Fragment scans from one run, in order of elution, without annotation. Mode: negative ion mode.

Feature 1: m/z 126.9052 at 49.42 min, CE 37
126.9054 [999]

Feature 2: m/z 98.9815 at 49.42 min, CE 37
82.9544 [999]

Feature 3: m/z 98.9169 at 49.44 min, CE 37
82.9544 [999]

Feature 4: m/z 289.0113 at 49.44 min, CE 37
59.8490 [48]
98.9494 [883]
100.9464 [999]
136.7104 [49]

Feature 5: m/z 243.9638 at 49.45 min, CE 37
50.0676 [23]
51.8365 [28]
71.2663 [177]
83.7273 [31]
98.9493 [999]
108.7526 [26]
128.8105 [23]
163.7124 [29]

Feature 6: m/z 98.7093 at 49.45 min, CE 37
82.9544 [999]

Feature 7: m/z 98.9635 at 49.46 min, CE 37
82.9544 [999]

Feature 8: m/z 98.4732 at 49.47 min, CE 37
82.9544 [999]

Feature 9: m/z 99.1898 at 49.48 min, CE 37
82.9544 [999]

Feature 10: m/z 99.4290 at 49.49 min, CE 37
82.9544 [999]

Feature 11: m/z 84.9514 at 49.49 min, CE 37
53.4810 [117]
55.3181 [132]
71.6113 [680]
84.9516 [999]

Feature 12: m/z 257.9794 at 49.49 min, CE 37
56.2409 [41]
62.1755 [45]
66.2698 [45]
82.6730 [50]
88.5766 [49]
88.8827 [47]
98.9494 [999]
103.5064 [41]
115.7014 [47]

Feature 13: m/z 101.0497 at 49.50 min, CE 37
84.9514 [999]

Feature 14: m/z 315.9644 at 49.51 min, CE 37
71.4861 [24]
98.9493 [999]
100.9463 [260]

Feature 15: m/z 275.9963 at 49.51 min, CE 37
98.9495 [27]
100.9464 [999]
102.9505 [23]

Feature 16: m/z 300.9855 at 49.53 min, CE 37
71.2498 [110]
76.7785 [22]
82.9542 [21]
97.3831 [32]
98.9494 [999]
187.6045 [21]

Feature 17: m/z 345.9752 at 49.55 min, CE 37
50.5564 [59]
66.3262 [51]
67.1102 [56]
72.2849 [136]
73.8153 [64]
100.9463 [999]
114.5161 [51]
220.7782 [60]
234.3462 [52]
284.5667 [55]

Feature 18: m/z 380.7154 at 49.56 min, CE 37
71.0773 [39]
126.9054 [999]
380.7148 [126]

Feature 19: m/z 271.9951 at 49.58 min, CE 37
98.9494 [999]

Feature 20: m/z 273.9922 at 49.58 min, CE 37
98.9494 [999]
100.9464 [710]

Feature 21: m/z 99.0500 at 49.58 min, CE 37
82.9544 [999]
99.0471 [141]

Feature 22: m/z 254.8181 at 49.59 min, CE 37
71.2005 [24]
126.9053 [999]
254.8181 [118]

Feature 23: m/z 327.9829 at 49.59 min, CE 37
126.9053 [999]

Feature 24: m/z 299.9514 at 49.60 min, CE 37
98.9493 [999]
126.9052 [53]

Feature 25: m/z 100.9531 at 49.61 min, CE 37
84.9513 [999]

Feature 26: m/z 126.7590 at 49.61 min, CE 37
126.9055 [999]

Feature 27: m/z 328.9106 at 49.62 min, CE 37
71.6828 [26]
98.9494 [203]
126.9054 [999]

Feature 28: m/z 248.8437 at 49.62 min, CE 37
98.9492 [999]
126.9053 [143]
248.8445 [153]

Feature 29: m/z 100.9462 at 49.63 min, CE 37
84.9514 [37]
100.9464 [999]

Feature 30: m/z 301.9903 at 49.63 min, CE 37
100.9464 [999]
126.9055 [856]

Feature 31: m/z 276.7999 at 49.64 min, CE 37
126.9053 [999]
276.8000 [870]

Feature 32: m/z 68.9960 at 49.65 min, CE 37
63.0004 [43]
68.9960 [999]

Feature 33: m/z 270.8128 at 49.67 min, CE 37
126.9054 [999]

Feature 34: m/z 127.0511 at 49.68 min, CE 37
126.9054 [999]

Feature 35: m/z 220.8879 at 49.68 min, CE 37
71.0077 [78]
98.9494 [999]
220.8885 [25]

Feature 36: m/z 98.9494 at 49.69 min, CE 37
82.9545 [37]
98.9494 [999]

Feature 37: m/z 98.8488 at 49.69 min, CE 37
82.9545 [999]

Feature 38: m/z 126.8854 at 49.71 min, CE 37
126.9054 [999]

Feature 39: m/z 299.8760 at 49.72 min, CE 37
98.9493 [999]
126.9054 [233]

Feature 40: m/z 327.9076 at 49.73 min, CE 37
126.9053 [999]

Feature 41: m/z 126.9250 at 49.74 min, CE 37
126.9053 [999]
127.0489 [6]

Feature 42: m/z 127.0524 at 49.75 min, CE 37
126.9054 [999]

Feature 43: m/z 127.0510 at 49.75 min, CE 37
126.9054 [999]

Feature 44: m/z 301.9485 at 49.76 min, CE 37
100.9463 [307]
102.0560 [26]
126.9053 [999]

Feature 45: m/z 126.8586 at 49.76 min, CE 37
126.9055 [999]

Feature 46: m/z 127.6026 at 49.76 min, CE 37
126.9053 [999]
128.0356 [63]

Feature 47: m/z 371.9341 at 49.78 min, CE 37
126.9054 [999]

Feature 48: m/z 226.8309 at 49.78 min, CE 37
95.9086 [32]
98.9492 [69]
99.9259 [679]
121.1259 [31]
183.0056 [61]
226.8309 [999]

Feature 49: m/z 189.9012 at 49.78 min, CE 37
75.1775 [107]
83.2552 [135]
92.2185 [110]
126.9053 [999]
143.9342 [120]
170.3418 [121]
179.4600 [159]

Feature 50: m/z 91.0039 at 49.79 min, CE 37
51.8518 [994]
52.4664 [999]
54.5934 [850]
58.1065 [990]
61.9500 [799]
62.3403 [833]
72.4095 [889]

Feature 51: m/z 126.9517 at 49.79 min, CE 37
126.9054 [999]

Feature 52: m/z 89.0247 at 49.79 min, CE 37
57.0950 [407]
64.8154 [443]
76.2006 [374]
80.7758 [446]
89.0246 [999]

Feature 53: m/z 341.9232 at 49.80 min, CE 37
126.9054 [999]

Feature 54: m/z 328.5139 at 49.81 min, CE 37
126.9053 [999]

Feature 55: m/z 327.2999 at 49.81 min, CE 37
66.0304 [25]
89.9092 [25]
113.9496 [24]
124.0948 [27]
126.9054 [999]
292.8738 [28]

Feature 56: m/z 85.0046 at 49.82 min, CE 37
58.8320 [249]
59.0749 [208]
60.5746 [258]
60.8903 [221]
62.7517 [221]
71.2594 [224]
72.6159 [402]
85.0046 [999]

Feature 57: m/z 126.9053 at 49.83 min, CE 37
126.9053 [999]

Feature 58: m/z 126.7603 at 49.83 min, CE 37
126.9054 [999]
127.0492 [6]

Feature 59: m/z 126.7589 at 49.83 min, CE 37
126.9053 [999]
127.0494 [8]

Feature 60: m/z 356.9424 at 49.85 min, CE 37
70.9656 [23]
126.9054 [999]

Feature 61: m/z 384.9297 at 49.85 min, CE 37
126.9055 [999]
135.3953 [45]
137.1896 [56]
143.3256 [41]

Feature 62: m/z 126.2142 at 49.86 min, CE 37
52.1473 [170]
72.4173 [381]
86.8552 [232]
97.8789 [211]
126.2139 [999]

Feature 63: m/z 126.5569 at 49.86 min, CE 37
126.9053 [999]
127.0484 [8]

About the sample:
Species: Mus musculus
MS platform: Thermo Q Exactive Plus Orbitrap
Study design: Primary hepatocytes from GLS2 knockout and wild-type mice were compared after a glutamine-free period and 60 min of glutamine resupply. The aim was to find metabolite features altered by GLS2 loss and to test a retention time prediction model for identifying them.
Run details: time: 60 min after glutamine; treatment: 5 mM glutamine resupply after glutamine-free medium; genotype: wild type; material: primary hepatocytes; chromatography: Other; HILICpak VT50 2D column (150 mm x 2.0 mm, 5 µm particle size, Shodex, Japan)
Title: GLS2KO vs WT mouse hepatocytes
Repository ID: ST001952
